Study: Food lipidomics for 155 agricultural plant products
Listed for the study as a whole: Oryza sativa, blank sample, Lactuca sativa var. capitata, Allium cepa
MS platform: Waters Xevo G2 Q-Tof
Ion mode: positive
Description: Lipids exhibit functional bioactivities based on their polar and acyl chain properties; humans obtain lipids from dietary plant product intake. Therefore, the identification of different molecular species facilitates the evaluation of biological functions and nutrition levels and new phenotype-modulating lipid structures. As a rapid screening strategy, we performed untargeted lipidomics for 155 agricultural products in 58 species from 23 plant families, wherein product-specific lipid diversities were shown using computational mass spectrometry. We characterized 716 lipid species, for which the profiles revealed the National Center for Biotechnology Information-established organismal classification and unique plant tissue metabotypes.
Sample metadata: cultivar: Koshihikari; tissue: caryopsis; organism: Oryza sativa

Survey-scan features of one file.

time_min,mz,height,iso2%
2.92,155.073,9.0e2,-
2.92,209.153,8.6e2,-
2.92,424.281,7.8e2,-
2.92,245.141,7.5e2,-
2.92,239.125,7.3e2,-
2.93,137.097,8.0e2,-
2.93,211.172,6.7e2,-
2.93,244.161,6.4e2,-
2.94,251.183,1.3e3,-
2.94,151.098,1.2e3,-
2.94,243.120,8.0e2,-
2.95,171.106,7.6e2,-
2.95,267.162,7.2e2,-
2.95,385.349,6.3e2,-
2.95,139.077,6.3e2,-
2.96,213.147,1.3e3,-
2.96,195.103,6.8e2,-
2.97,257.134,6.8e2,-
2.97,288.182,7.3e2,-
2.97,253.139,6.3e2,-
2.97,285.171,6.1e2,-
2.98,185.082,8.7e2,-
2.98,199.134,7.7e2,-
2.98,253.180,7.2e2,-
2.98,119.088,6.7e2,-
2.98,193.125,5.9e2,-
2.98,311.293,1.3e3,-
2.98,225.111,8.5e2,-
2.99,213.113,1.5e3,-
2.99,185.118,9.6e2,-
2.99,285.166,7.3e2,-
2.99,427.354,6.1e2,-
2.99,613.482,6.1e2,-
3.00,409.314,9.0e2,-
3.00,195.131,8.5e2,-
3.00,274.165,7.4e2,-
3.00,109.067,7.4e2,-
3.00,113.062,6.9e2,-
3.00,338.337,6.2e2,-
3.00,318.197,6.1e2,-
3.00,201.113,1.6e3,-
3.00,243.130,1.0e3,-
3.01,255.165,1.2e3,-
3.01,187.099,8.7e2,-
3.01,153.089,7.7e2,-
3.01,311.297,7.0e2,-
3.01,228.134,6.3e2,-
3.01,260.150,1.5e3,-
3.01,144.983,1.2e3,-
3.01,169.120,9.8e2,-
3.01,246.171,8.4e2,-
3.01,211.095,7.7e2,-
3.02,288.179,1.0e3,-
3.02,251.193,7.4e2,-
3.02,228.194,1.4e3,-
3.02,255.199,7.4e2,-
3.02,139.077,6.9e2,-
3.03,151.099,1.2e3,-
3.03,119.092,6.5e2,-
3.03,255.122,6.4e2,-
3.03,181.124,6.3e2,-
3.03,127.077,7.4e2,-
3.03,165.091,6.4e2,-
3.03,269.245,9.0e2,-
3.04,241.147,9.3e2,-
3.04,244.158,8.2e2,-
3.04,418.350,6.9e2,-
3.04,304.177,6.8e2,-
3.04,199.170,6.5e2,-
3.04,502.415,6.3e2,-
3.04,139.047,7.8e2,-
3.04,111.080,7.7e2,-
3.04,169.124,7.4e2,-
3.04,151.096,7.1e2,-
3.04,262.161,6.8e2,-
3.04,225.152,6.1e2,-
3.05,251.186,1.6e3,-
3.05,384.345,1.1e3,-
3.05,269.139,9.5e2,-
3.05,181.086,6.7e2,-
3.05,156.080,6.6e2,-
3.05,193.122,6.1e2,-
3.05,199.096,9.1e2,-
3.05,257.140,8.9e2,-
3.05,213.152,7.1e2,-
3.06,211.133,1.7e3,-
3.06,141.093,1.0e3,-
3.06,229.147,1.0e3,-
3.06,229.183,8.6e2,-
3.06,197.117,8.4e2,-
3.06,255.196,7.7e2,-
3.06,190.959,1.5e3,-
3.06,359.313,1.4e3,-
3.06,241.142,1.1e3,-
3.06,209.118,8.4e2,-
3.07,167.108,1.3e3,-
3.07,245.137,8.3e2,-
3.07,269.136,7.9e2,-
3.07,274.160,6.6e2,-
3.07,171.104,1.1e3,-
3.07,195.138,1.0e3,-
3.07,227.204,8.7e2,-
3.07,255.124,6.9e2,-
3.07,311.300,6.9e2,-
3.07,215.129,6.1e2,-
3.07,228.128,6.1e2,-
3.07,300.288,1.3e3,-
3.07,115.075,8.8e2,-
3.07,239.131,8.6e2,-
3.07,197.155,7.7e2,-
3.08,155.107,1.3e3,-
3.08,121.122,9.1e2,-
3.08,211.099,7.1e2,-
3.08,305.245,6.9e2,-
3.08,300.292,1.3e3,-
3.08,305.249,1.1e3,-
3.08,318.189,9.3e2,-
3.08,283.156,8.9e2,-
3.08,269.176,7.9e2,-
3.08,257.210,6.9e2,-
3.08,255.153,6.6e2,-
3.09,272.150,1.4e3,-
3.09,213.115,1.1e3,-
3.09,407.366,8.0e2,-
3.09,229.110,6.4e2,-
3.10,127.075,7.4e2,-
3.10,179.108,7.3e2,-
3.11,384.350,6.6e2,-
3.11,153.090,6.0e2,-
3.11,409.343,1.1e3,-
3.11,251.188,1.1e3,-
3.11,157.088,9.4e2,-
3.11,151.101,8.4e2,-
3.11,237.152,8.0e2,-
3.11,311.289,7.3e2,-
3.11,427.362,7.0e2,-
3.11,385.334,6.0e2,-
3.12,213.148,8.3e2,-
3.12,524.391,8.3e2,-
3.12,223.100,6.3e2,-
3.13,449.338,1.8e3,-
3.13,211.134,1.6e3,-
3.13,119.089,7.4e2,-
3.14,288.182,8.0e2,-
3.14,443.373,6.9e2,-
3.14,253.148,6.9e2,-
3.15,336.326,1.0e3,-
3.15,195.106,7.2e2,-
3.16,171.105,9.1e2,-
3.16,195.125,7.6e2,-
3.16,195.138,7.2e2,-
3.17,524.395,9.1e2,-
3.18,225.114,1.5e3,-
3.18,342.336,1.5e3,-
3.18,267.112,9.3e2,-
3.18,211.095,8.7e2,-
3.18,269.137,8.4e2,-
3.19,311.295,1.3e3,-
3.19,262.156,1.2e3,-
3.21,464.337,1.0e3,-
3.21,804.576,9.3e2,-
3.21,445.363,7.3e2,-
3.21,425.315,6.9e2,-
3.22,461.355,9.3e2,-
3.22,185.118,7.8e2,-
3.22,171.145,7.5e2,-
3.22,437.341,7.4e2,-
3.22,151.098,6.9e2,-
3.22,205.124,6.4e2,-
3.22,392.239,6.3e2,-
3.22,478.370,6.2e2,-
3.22,458.369,5.9e2,-
3.23,478.354,1.3e3,-
3.23,209.115,8.4e2,-
3.23,243.125,8.4e2,-
3.23,419.311,7.2e2,-
3.23,139.048,7.0e2,-
3.24,199.171,6.9e2,-
3.25,123.081,1.2e3,-
3.25,269.247,8.6e2,-
3.25,193.148,7.5e2,-
3.25,262.163,7.2e2,-
3.26,229.147,1.8e3,-
3.26,245.138,8.3e2,-
3.27,592.459,1.6e3,-
3.27,213.112,9.0e2,-
3.27,246.170,8.8e2,-
3.27,598.419,8.6e2,-
3.27,610.497,7.5e2,-
3.29,388.341,1.5e3,-
3.29,144.982,1.0e3,-
3.29,171.102,9.6e2,-
3.29,193.143,8.3e2,-
3.29,372.319,1.8e3,-
3.29,425.380,1.3e3,-
3.29,155.109,9.7e2,-
3.29,229.105,8.8e2,-
3.30,253.181,6.1e2,-
3.31,188.959,1.8e3,-
3.31,267.150,1.2e3,-
3.31,182.188,5.9e2,-
3.32,774.565,1.7e3,-
3.32,251.187,1.6e3,-
3.32,261.150,9.3e2,-
3.32,253.144,8.4e2,-
3.33,237.157,9.2e2,-
3.33,790.572,7.7e2,-
3.33,169.124,6.7e2,-
3.34,239.128,7.9e2,-
3.35,211.134,1.7e3,-
3.35,445.366,1.2e3,-
3.35,201.122,7.9e2,-
3.35,538.395,6.5e2,-
3.36,1147.837,1.1e3,-
3.36,167.110,1.0e3,-
3.36,197.118,9.8e2,-
3.36,231.131,6.8e2,-
3.37,601.386,1.4e3,-
3.37,384.380,8.5e2,-
3.37,113.061,6.1e2,-
3.38,199.092,7.6e2,-
3.38,446.370,6.0e2,-
3.39,228.194,1.7e3,-
3.39,816.577,1.3e3,-
3.39,185.082,1.0e3,-
3.39,801.566,1.0e3,-
3.39,260.152,7.7e2,-
3.39,139.076,7.3e2,-
3.39,524.395,6.7e2,-
3.40,205.084,1.4e3,-
3.40,816.555,9.4e2,-
3.40,802.580,9.3e2,-
3.40,157.089,9.1e2,-
3.40,1171.840,8.2e2,-
3.40,618.455,8.1e2,-
3.40,280.159,6.1e2,-
3.40,613.387,1.1e3,-
3.40,439.314,8.9e2,-
3.41,201.113,9.3e2,-
3.41,802.597,9.3e2,-
3.41,666.533,7.4e2,-
3.41,241.140,6.7e2,-
3.41,399.344,6.7e2,-
3.41,207.162,6.6e2,-
3.43,195.132,1.2e3,-
3.43,139.048,9.4e2,-
3.43,213.114,9.0e2,-
3.43,255.155,8.6e2,-
3.43,153.094,8.0e2,-
3.43,271.156,6.8e2,-
3.44,251.183,1.4e3,-
3.44,369.382,1.2e3,-
3.44,129.104,1.0e3,-
3.44,141.091,8.1e2,-
3.44,265.144,6.3e2,-
3.44,197.123,5.9e2,-
3.46,211.132,1.5e3,-
3.46,798.562,7.5e2,-
3.48,449.342,1.0e3,-
3.51,255.161,8.6e2,-
3.51,213.151,7.6e2,-
3.54,229.142,1.1e3,-
3.56,477.365,1.4e3,-
3.56,157.084,8.2e2,-
3.56,524.402,5.9e2,-
3.58,195.123,8.8e2,-
3.58,457.271,8.7e2,-
3.60,425.378,1.0e3,-
3.60,275.166,1.0e3,-
3.60,450.358,8.6e2,-
3.61,144.984,9.4e2,-
3.61,429.374,7.7e2,-
3.63,954.621,1.6e3,-
3.63,171.148,1.1e3,-
3.63,414.273,7.2e2,-
3.63,271.154,6.4e2,-
3.64,253.145,6.8e2,-
3.64,197.112,6.8e2,-
3.66,416.373,1.8e3,-
3.66,478.372,8.8e2,-
3.66,413.261,8.4e2,-
3.66,450.354,7.7e2,-
3.66,205.088,7.2e2,-
3.67,195.101,1.2e3,-
3.67,239.131,9.5e2,-
3.67,246.172,7.0e2,-
3.67,205.084,6.9e2,-
3.68,269.253,6.4e2,-
3.70,171.101,1.0e3,-
3.70,225.114,8.4e2,-
3.70,882.522,8.3e2,-
3.70,197.118,8.0e2,-
3.70,153.095,6.8e2,-
3.70,686.467,6.4e2,-
3.71,173.081,6.6e2,-
3.71,209.116,6.3e2,-
3.72,400.357,1.4e3,-
3.72,393.292,9.8e2,-
3.72,288.181,7.8e2,-
3.72,566.428,1.2e3,-
3.72,205.122,1.1e3,-
3.72,397.350,1.1e3,-
3.72,129.101,9.6e2,-
3.72,534.241,8.1e2,-
3.72,101.060,6.3e2,-
3.72,566.402,6.1e2,-
3.74,280.166,1.0e3,-
3.74,137.096,8.4e2,-
3.74,146.984,7.6e2,-
3.74,309.229,7.4e2,-
3.76,439.392,1.8e3,-
3.76,262.161,1.0e3,-
3.76,243.125,8.7e2,-
3.76,207.155,8.5e2,-
3.76,169.123,7.1e2,-
3.77,187.098,7.5e2,-
3.77,211.100,7.1e2,-
3.78,188.960,1.7e3,-
3.78,615.444,1.5e3,-
3.78,655.431,1.4e3,-
3.78,422.384,1.0e3,-
3.78,255.162,7.4e2,-
3.78,101.063,7.3e2,-
3.78,239.157,7.2e2,-
3.79,616.445,1.0e3,-
3.79,201.115,9.3e2,-
3.79,595.436,9.1e2,-
3.79,261.151,7.1e2,-
3.79,253.140,6.3e2,-
3.79,705.523,5.9e2,-
3.80,171.152,9.6e2,-
3.80,338.347,8.7e2,-
3.80,213.110,8.1e2,-
3.80,151.102,7.2e2,-
3.80,431.352,7.0e2,-
3.81,228.198,1.6e3,-
3.81,341.359,1.3e3,-
3.81,655.490,1.2e3,-
3.81,157.087,8.0e2,-
3.81,246.170,7.8e2,-
3.81,260.151,7.4e2,-
3.81,241.145,7.0e2,-
3.81,182.190,6.1e2,-
3.81,139.052,6.0e2,-
3.82,190.960,1.7e3,-
3.82,962.578,1.0e3,-
3.82,119.087,9.0e2,-
3.84,430.385,1.4e3,-
3.84,251.187,1.3e3,-
3.84,185.119,1.2e3,-
3.84,366.378,1.0e3,-
3.84,742.563,9.7e2,-
3.84,139.074,8.4e2,-
3.84,253.145,6.8e2,-
3.87,648.520,1.1e3,-
3.87,649.529,8.5e2,-
3.87,267.158,8.4e2,-
3.87,832.560,8.0e2,-
3.90,229.109,9.5e2,-
3.90,195.117,7.3e2,-
3.90,244.158,6.7e2,-
3.92,449.354,1.4e3,-
3.92,171.148,1.2e3,-
3.92,458.419,1.1e3,-
3.92,450.365,9.1e2,-
3.92,217.112,6.6e2,-
3.92,609.452,6.4e2,-
3.94,260.148,8.3e2,-
3.95,420.321,1.5e3,-
3.95,448.346,1.2e3,-
3.95,139.078,6.9e2,-
3.96,631.490,1.1e3,-
3.96,213.118,9.6e2,-
3.96,167.108,7.7e2,-
3.96,413.272,7.4e2,-
3.96,103.113,6.8e2,-
3.97,718.534,1.7e3,-
3.97,244.147,7.7e2,-
3.97,445.357,7.6e2,-
3.97,195.124,6.9e2,-
3.99,190.957,1.5e3,-
3.99,723.504,7.7e2,-
3.99,223.133,7.0e2,-
3.99,195.138,6.8e2,-
3.99,255.198,6.0e2,-
4.01,183.102,1.5e3,-
4.01,790.561,1.4e3,-
4.01,225.113,1.3e3,-
4.01,139.073,6.6e2,-
4.02,195.105,7.9e2,-
4.02,193.146,7.2e2,-
4.03,246.175,5.9e2,-
4.05,820.526,1.2e3,-
4.05,213.106,1.0e3,-
4.06,841.623,1.4e3,-
4.06,205.088,1.3e3,-
4.06,165.090,7.6e2,-
4.08,103.110,8.6e2,-
4.08,181.122,6.1e2,-
4.09,714.509,9.6e2,-
